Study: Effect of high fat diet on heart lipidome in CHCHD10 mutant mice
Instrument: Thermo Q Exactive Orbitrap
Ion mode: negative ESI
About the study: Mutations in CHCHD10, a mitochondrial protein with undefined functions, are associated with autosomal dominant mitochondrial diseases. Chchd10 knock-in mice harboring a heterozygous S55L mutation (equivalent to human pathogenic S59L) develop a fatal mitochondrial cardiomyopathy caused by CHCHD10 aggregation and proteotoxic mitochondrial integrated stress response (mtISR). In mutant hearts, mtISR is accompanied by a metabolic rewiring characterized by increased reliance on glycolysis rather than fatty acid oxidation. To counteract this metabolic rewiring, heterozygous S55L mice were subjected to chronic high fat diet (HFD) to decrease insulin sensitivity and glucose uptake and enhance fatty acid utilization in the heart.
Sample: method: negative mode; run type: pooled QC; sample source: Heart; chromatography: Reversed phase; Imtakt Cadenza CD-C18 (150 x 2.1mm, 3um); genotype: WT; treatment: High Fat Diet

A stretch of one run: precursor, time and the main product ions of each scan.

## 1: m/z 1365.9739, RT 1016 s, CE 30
<Mz>1326.6594 576.9297 324.1339 988.8752 521.3733 219.2260 280.7869 268.1594 65.8821 110.8650</Mz>
<i>100 94 92 87 86 83 81 79 71 70</i>

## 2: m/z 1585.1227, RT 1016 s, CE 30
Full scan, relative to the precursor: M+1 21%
<Mz>279.2336 255.2327 303.2335 91.8093 766.5359 742.5347 281.2490 289.7272 699.2375 343.5201 259.2437 362.3208 288.6442 117.3376</Mz>
<i>100 91 61 33 18 17 15 15 14 14 13 13 12 12</i>

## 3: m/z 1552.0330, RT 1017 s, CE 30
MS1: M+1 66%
<Mz>255.2331 327.2336 281.2486 283.2429 762.5082 91.8090 279.2345 1527.6326 653.9251 186.2179 180.5515 105.4877 125.1119 147.2012</Mz>
<i>100 75 51 46 21 20 12 11 10 9 9 9 8 8</i>

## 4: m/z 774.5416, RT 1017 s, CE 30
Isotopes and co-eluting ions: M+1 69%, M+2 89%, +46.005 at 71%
<Mz>714.5641 168.0432 78.9590 713.5602 327.2338 774.5327 283.2409 464.3118 720.1086 456.9851 169.0464 69.9201 59.9747</Mz>
<i>100 84 83 35 21 7 7 7 6 6 5 4 4</i>

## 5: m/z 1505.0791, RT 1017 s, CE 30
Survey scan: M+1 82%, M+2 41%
<Mz>281.2484 747.5149 255.2329 152.9956 575.0093 303.2330 444.9691 78.9590 75.6351 188.7845 652.7230 67.6636 150.6477 59.9854</Mz>
<i>100 31 31 8 3 3 3 2 2 2 2 2 2 2</i>

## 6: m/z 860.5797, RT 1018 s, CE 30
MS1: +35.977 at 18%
<Mz>283.2650 279.2329 241.0119 78.9589 152.9958 327.2326 223.0013 419.2572 581.3118 800.5602 96.9695 490.3305 297.0388 259.0228</Mz>
<i>100 88 51 24 24 18 11 9 9 8 6 5 5 4</i>

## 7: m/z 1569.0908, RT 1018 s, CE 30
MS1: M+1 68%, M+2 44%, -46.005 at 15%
<Mz>283.2644 152.9958 78.9593 284.2690 303.2334 91.8088 419.2561 723.4924 437.2654 811.5258 724.5082 810.5110 589.9581 810.1744</Mz>
<i>100 53 35 22 18 16 16 9 8 8 7 6 6 5</i>

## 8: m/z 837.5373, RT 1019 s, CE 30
<Mz>283.2655 152.9959 78.9590 328.2353 284.2708 777.5551 750.5168 329.2418 327.2343 309.2798 776.5460 419.2558 285.2484 330.2492</Mz>
<i>100 83 60 51 50 42 37 36 34 24 19 18 10 10</i>

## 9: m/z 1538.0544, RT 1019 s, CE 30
<Mz>281.2485 255.2333 747.5183 282.2520 748.5170 91.8072 256.2350 928.3628 1381.7504 1305.4276 429.9952 115.2037 128.4885 268.7519</Mz>
<i>100 35 32 20 15 7 5 4 4 4 4 4 3 3</i>

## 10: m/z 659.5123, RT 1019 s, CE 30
<Mz>140.0122 659.5084 78.9589 236.0132 166.9073 128.0130 69.1021</Mz>
<i>100 94 61 16 15 15 13</i>

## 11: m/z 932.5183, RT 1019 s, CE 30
<Mz>174.9557 146.9612 928.2184 381.8047 400.3001 72.0106</Mz>
<i>100 84 15 12 11 9</i>

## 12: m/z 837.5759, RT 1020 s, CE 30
<Mz>283.2648 152.9958 284.2687 78.9591 750.5172 328.2365 777.5541 329.2444 419.2565 330.2506 420.2585 327.2330 437.2671 96.9695</Mz>
<i>100 80 54 52 29 17 16 15 13 12 10 8 8 7</i>
